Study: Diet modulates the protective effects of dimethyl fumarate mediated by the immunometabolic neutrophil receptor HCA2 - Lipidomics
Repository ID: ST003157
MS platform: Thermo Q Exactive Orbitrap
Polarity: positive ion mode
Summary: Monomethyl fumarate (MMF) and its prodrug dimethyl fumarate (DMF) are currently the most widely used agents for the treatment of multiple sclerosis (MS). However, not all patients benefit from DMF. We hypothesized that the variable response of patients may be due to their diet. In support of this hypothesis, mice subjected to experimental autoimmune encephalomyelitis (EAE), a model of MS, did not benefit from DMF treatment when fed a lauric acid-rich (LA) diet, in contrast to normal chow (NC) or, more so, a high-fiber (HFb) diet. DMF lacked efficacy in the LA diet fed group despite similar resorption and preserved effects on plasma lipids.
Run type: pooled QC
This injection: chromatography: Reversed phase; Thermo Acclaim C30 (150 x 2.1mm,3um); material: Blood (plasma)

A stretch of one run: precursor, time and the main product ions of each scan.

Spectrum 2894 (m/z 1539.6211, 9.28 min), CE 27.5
125.000	28
146.982	418
147.986	10
184.074	999
198.090	60
465.238	25
502.330	16
575.507	96
576.508	77
597.488	400
598.491	277
599.491	31
721.480	191
722.484	157
723.484	20
758.566	22
780.554	154
781.557	140
782.570	34

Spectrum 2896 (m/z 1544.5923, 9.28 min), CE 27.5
125.000	33
184.074	999
185.077	120
186.078	26
198.090	17
759.576	14
785.590	12

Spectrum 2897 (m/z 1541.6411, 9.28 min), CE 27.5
125.000	24
184.074	999
185.078	15
198.090	22
758.568	14

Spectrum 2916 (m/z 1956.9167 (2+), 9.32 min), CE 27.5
465.240	53
575.506	102
576.509	35
597.487	577
598.491	187
599.496	34
601.520	176
602.524	34
621.489	25
623.503	843
624.507	273
625.511	26
721.481	492
722.482	162
745.478	29
747.496	638
748.500	180
780.554	837
781.557	264
782.562	33
804.560	44
806.569	999
807.574	361
808.579	47
1564.115	68
1565.146	62
1590.151	39
1591.154	28

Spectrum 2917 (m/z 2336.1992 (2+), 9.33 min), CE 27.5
465.236	53
575.506	99
597.487	603
598.491	235
601.519	113
623.503	595
624.506	204
721.481	578
722.482	221
747.495	553
748.495	150
749.507	38
772.584	45
780.554	999
781.556	385
782.565	66
784.593	33
785.586	32
798.603	54
804.555	37
806.570	863
807.573	287
808.574	49
1564.127	83
1565.136	85
1590.151	45
3888.313	34
4275.526	31

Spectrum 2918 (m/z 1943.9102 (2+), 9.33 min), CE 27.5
465.238	31
575.506	176
576.511	58
597.488	798
598.492	205
601.520	86
602.530	30
621.486	35
623.503	495
624.506	149
721.480	599
722.483	177
723.489	26
747.496	406
748.499	123
772.582	37
780.554	999
781.557	322
781.687	25
782.556	37
806.570	640
807.574	210
1474.344	21
1538.112	41
1539.137	23
1564.141	29
1565.131	50
1590.144	25

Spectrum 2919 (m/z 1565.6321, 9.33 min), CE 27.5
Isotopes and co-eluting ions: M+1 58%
125.000	35
146.982	707
184.074	999
198.089	123
465.237	43
502.333	28
575.505	132
576.509	89
597.488	493
598.490	294
599.492	41
601.524	107
602.525	84
623.502	502
624.507	371
625.507	43
721.480	253
722.483	181
723.488	35
747.495	206
748.499	187
749.506	31
780.554	225
781.556	157
782.565	32
806.569	214
807.572	186
808.584	35

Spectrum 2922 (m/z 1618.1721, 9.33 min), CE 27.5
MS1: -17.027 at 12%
125.000	24
146.982	28
184.074	999
185.077	18
198.090	19
516.940	11
597.495	23
623.498	14
624.501	12
784.585	17
834.606	15
1102.960	13
1130.340	16
1558.481	14

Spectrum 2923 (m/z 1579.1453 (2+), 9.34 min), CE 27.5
465.241	69
502.329	97
507.557	70
576.503	56
597.487	300
598.491	213
599.503	86
601.524	220
602.525	160
603.531	70
623.502	999
624.505	705
625.510	209
721.474	232
722.489	195
747.497	649
748.501	453
749.504	130
758.572	78
780.555	407
781.554	253
784.592	78
806.569	914
807.570	665
808.579	276
809.590	71
820.585	73
1634.753	57

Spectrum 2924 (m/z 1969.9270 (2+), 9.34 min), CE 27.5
575.510	48
597.487	304
598.490	109
601.520	137
602.529	50
621.491	52
623.502	836
623.605	30
624.506	286
625.515	39
647.504	43
721.480	223
722.478	76
747.496	621
748.500	189
749.504	35
771.490	30
780.554	390
781.556	157
798.606	37
806.570	999
807.572	382
808.578	58
830.571	45
831.578	30
1564.129	32
1590.156	36
1591.154	41

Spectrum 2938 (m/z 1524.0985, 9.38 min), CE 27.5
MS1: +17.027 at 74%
125.000	37
184.074	999
758.574	19
784.582	12

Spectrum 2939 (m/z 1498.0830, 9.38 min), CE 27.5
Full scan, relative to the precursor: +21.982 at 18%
125.001	32
127.960	11
184.074	999
188.901	11
294.167	11
340.033	13
665.494	13
674.871	12
758.564	32
979.615	13
1001.992	15
1045.348	14
1376.905	16
1441.377	14

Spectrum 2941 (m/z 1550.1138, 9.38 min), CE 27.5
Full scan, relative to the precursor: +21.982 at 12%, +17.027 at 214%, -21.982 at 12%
125.000	36
146.982	11
184.074	999
597.486	13
784.592	30

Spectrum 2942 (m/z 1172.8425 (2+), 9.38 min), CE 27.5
390.793	26
426.329	27
465.243	50
507.518	62
543.845	28
575.505	240
576.511	56
577.127	33
581.918	32
597.487	999
598.491	325
601.525	105
623.502	522
624.511	133
631.570	31
721.481	588
721.599	47
722.485	157
747.498	346
748.505	76
780.553	710
781.556	254
793.311	37
803.187	33
806.568	395
807.572	147
1595.391	43
2317.414	42

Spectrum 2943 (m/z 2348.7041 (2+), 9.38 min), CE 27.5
423.693	42
465.239	54
519.769	44
575.506	97
597.490	502
598.488	133
601.520	131
623.502	867
624.508	218
721.481	450
722.487	162
747.496	612
748.499	147
780.555	747
781.557	206
804.541	68
806.570	999
807.568	326
808.589	53
857.207	63
986.880	56
1308.054	55
1802.962	63
2469.496	59

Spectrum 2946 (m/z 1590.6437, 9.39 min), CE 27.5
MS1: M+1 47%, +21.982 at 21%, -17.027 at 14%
146.982	530
184.074	478
188.009	17
198.090	63
198.630	11
465.240	41
504.344	19
597.489	52
601.521	256
602.524	41
621.486	14
622.495	29
623.503	999
624.506	110
647.506	24
648.508	19
722.490	18
747.496	430
748.500	69
780.552	22
806.569	367
806.713	24
807.574	69

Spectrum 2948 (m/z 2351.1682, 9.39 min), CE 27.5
184.074	776
198.090	121
264.843	54
418.184	62
446.905	69
465.241	87
496.772	72
575.506	202
595.990	70
597.487	705
598.489	336
601.522	245
602.529	153
623.501	999
624.507	445
625.514	125
721.481	418
722.481	141
747.494	596
748.498	340
780.549	456
781.559	241
806.568	486
807.573	336
1386.708	95
1455.559	87
1479.814	87
1727.644	91

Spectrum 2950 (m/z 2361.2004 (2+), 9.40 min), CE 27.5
360.344	109
569.528	97
597.488	370
598.489	200
623.505	548
624.507	284
647.510	97
721.480	335
722.482	185
747.494	516
748.499	210
780.547	656
781.555	224
804.543	107
806.572	999
807.573	442
975.821	108
2290.164	124
2956.860	126

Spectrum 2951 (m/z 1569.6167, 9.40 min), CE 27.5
125.000	30
184.074	999
185.077	66
198.089	18
784.587	24
785.593	25

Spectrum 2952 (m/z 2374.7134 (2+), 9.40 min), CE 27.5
398.734	86
462.156	98
493.372	86
535.686	71
597.488	276
598.489	89
601.517	108
623.504	631
624.509	246
721.485	216
722.480	114
732.724	77
747.496	653
748.505	194
780.554	286
781.556	205
806.570	999
807.571	415
857.085	83
1101.406	96
3176.558	110

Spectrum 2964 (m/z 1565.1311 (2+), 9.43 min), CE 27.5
420.565	29
465.241	65
466.242	30
524.313	33
575.504	217
576.508	127
597.488	960
598.490	552
601.518	178
602.526	92
621.493	30
623.503	999
624.506	587
721.480	736
722.483	498
747.495	755
748.499	445
780.554	964
781.557	608
782.564	32
804.554	31
806.420	41
806.570	949
807.572	676
1565.120	58
2237.670	39
2356.016	34
2377.949	33

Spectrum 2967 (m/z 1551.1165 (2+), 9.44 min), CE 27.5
274.641	113
497.979	121
575.502	186
597.487	763
598.489	237
623.504	365
683.016	175
721.483	521
747.499	222
780.555	999
781.567	164
784.590	878
785.591	657
806.568	351
2399.550	161

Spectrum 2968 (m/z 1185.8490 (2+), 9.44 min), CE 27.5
193.389	22
198.089	51
231.479	21
311.501	28
333.507	25
450.301	26
465.239	55
575.505	129
576.506	41
585.209	32
597.487	518
598.490	196
601.520	185
602.528	50
622.490	37
623.503	999
624.507	331
626.869	35
721.481	294
722.488	106
747.495	616
748.504	197
780.554	432
781.563	91
806.570	617
807.571	251
1003.324	37
1543.176	41

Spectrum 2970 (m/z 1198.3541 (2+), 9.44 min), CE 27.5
198.089	61
221.889	39
241.290	40
282.909	42
303.418	42
303.892	42
319.499	40
320.190	46
357.233	60
427.225	50
597.488	129
598.488	84
601.521	260
602.525	114
623.502	999
624.505	343
721.485	107
747.493	518
748.502	204
780.554	89
806.572	634
807.575	187
851.298	57
1180.980	66

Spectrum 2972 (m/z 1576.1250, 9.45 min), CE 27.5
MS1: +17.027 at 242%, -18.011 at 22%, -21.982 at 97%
124.705	38
146.982	530
149.385	53
170.449	53
176.350	41
178.948	48
182.354	50
184.074	999
185.077	59
188.284	49
198.089	94
213.817	67
229.392	56
297.608	70
323.591	64
334.324	65
423.911	80
575.510	108
597.485	265
623.504	289
624.508	89
635.505	129
699.135	78
721.483	231
747.497	145
780.555	136
1337.377	101

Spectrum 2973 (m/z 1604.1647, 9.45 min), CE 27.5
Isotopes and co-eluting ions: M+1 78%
131.967	20
146.856	22
146.982	167
162.856	24
164.831	23
184.074	999
185.076	37
198.090	39
246.288	26
246.317	27
281.923	27
335.720	31
339.292	33
453.039	35
546.887	35
575.505	43
597.492	105
623.505	125
624.507	72
625.516	57
747.496	44
806.573	59

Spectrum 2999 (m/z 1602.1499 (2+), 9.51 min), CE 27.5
329.346	356
522.749	416
566.785	450
592.533	658
593.533	532
597.493	989
634.292	426
647.504	981
648.507	563
721.482	563
722.491	507
747.503	764
771.497	507
772.492	484
775.608	876
776.603	999
780.556	737
781.551	534
806.565	725

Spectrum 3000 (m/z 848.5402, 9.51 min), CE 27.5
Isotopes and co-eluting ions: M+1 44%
86.097	325
91.952	670
120.870	82
146.982	842
162.958	93
184.074	999
185.077	233
192.148	85
264.020	92
275.140	98
337.249	83
552.848	101
575.507	238
597.487	669
651.671	92
721.472	260
780.553	154

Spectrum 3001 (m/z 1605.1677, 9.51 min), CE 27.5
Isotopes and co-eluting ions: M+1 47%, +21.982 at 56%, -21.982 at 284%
114.403	15
122.965	15
125.000	24
129.479	18
132.905	17
146.981	83
155.032	20
184.074	999
184.098	24
185.077	25
198.090	32
243.471	21
279.893	28
363.398	29
467.903	31
499.978	31
592.529	39
603.532	30
624.515	35
647.501	56

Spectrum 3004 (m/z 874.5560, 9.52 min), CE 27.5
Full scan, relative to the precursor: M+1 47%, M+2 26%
68.903	107
86.097	224
91.952	587
146.982	999
232.105	156
320.700	140
601.522	300
623.500	977
747.485	234

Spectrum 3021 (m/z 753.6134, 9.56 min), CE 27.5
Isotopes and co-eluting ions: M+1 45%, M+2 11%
86.097	32
91.951	19
125.000	10
184.074	999

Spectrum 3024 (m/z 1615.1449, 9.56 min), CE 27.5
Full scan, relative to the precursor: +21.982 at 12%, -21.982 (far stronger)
125.000	50
146.983	166
184.074	999
198.090	41
202.298	25
209.637	28
258.433	25
275.815	29
280.520	27
294.564	30
322.648	28
446.087	34
522.152	37
543.426	36
546.282	31
623.502	156
624.510	99
647.502	261
648.506	180
653.458	35
747.496	51
748.504	52
771.498	101
772.504	58
806.570	61
830.568	60
831.574	58
1492.020	48

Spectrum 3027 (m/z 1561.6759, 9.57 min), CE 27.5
125.000	29
184.074	999
198.090	16
753.616	23
808.588	25

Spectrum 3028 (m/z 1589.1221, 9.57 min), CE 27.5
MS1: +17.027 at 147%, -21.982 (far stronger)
125.000	37
125.109	11
132.132	12
135.374	11
146.982	46
158.066	14
184.074	999
185.078	114
191.118	13
193.390	17
198.089	54
205.826	16
255.157	15
344.252	17
483.805	18
511.391	28
596.643	18
647.505	47
771.512	21

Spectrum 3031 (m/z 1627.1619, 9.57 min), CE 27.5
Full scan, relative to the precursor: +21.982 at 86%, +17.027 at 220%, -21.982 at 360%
133.686	22
135.181	21
146.983	28
160.768	21
184.074	999
185.077	77
194.731	26
198.089	28
243.230	30
250.595	30
256.939	33
260.606	29
265.993	26
879.413	43

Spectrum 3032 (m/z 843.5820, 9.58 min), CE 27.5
86.097	64
91.953	157
135.041	18
146.982	71
184.074	999
185.078	118
282.856	19
341.034	20
592.530	55
600.393	21
775.608	24

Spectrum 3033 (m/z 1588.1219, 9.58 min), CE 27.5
125.000	32
146.982	28
184.074	999
185.077	45
198.090	34
296.929	11
302.416	10
444.992	11
597.484	15
623.507	15
647.508	38
830.575	12
835.598	14
854.450	13
1286.381	14

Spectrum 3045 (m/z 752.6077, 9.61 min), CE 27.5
86.097	34
125.000	11
184.074	999

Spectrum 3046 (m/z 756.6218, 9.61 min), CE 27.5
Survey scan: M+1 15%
60.081	15
86.097	47
87.100	14
91.953	24
125.000	20
184.074	999
185.078	349
186.079	282
187.082	34

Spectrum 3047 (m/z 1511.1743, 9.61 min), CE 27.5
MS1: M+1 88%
104.107	10
125.000	28
184.074	999
185.078	10
198.089	13
753.617	24
758.569	20

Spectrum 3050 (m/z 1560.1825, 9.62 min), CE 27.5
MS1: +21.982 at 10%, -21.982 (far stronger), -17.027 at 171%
125.000	25
146.982	12
184.074	999
198.089	16
592.536	12
752.616	17
808.580	11

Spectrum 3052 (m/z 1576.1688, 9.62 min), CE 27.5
125.000	28
184.074	999
184.098	15
185.076	23
198.089	25
393.636	11
634.674	13
727.525	13

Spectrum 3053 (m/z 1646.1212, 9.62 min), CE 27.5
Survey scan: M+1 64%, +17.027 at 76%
125.000	31
184.074	999
185.078	80
186.078	14
223.672	10
422.597	11
758.582	14

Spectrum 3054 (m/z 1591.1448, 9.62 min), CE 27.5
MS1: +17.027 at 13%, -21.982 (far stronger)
125.000	33
184.074	999
185.077	40
198.090	18
391.459	10
623.504	17
624.504	14
808.584	11
910.792	11
1097.485	13

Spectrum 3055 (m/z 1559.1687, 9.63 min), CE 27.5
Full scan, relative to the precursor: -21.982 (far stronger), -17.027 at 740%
146.982	98
154.305	27
184.074	999
185.078	51
570.556	48
592.533	81
623.504	107
709.694	43
716.537	52
747.503	44
769.465	47
952.227	42
1137.010	47

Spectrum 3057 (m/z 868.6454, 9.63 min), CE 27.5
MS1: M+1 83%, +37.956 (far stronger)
86.097	49
89.060	87
91.951	202
93.027	47
184.074	999

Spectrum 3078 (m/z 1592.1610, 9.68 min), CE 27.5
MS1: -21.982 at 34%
125.000	28
184.074	999
198.090	19
784.588	23
808.589	20

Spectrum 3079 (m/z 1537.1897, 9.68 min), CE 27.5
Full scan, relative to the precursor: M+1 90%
125.000	30
184.074	999
198.090	15
753.617	21
784.588	24

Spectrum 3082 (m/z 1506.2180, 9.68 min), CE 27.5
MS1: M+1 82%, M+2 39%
125.000	29
184.074	999
198.089	17
753.617	46

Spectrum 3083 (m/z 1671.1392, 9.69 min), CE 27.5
125.000	32
184.074	999
784.589	27

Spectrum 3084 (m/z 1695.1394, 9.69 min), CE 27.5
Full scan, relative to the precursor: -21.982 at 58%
125.000	36
146.982	16
184.074	999
623.505	16
624.505	21
808.585	40
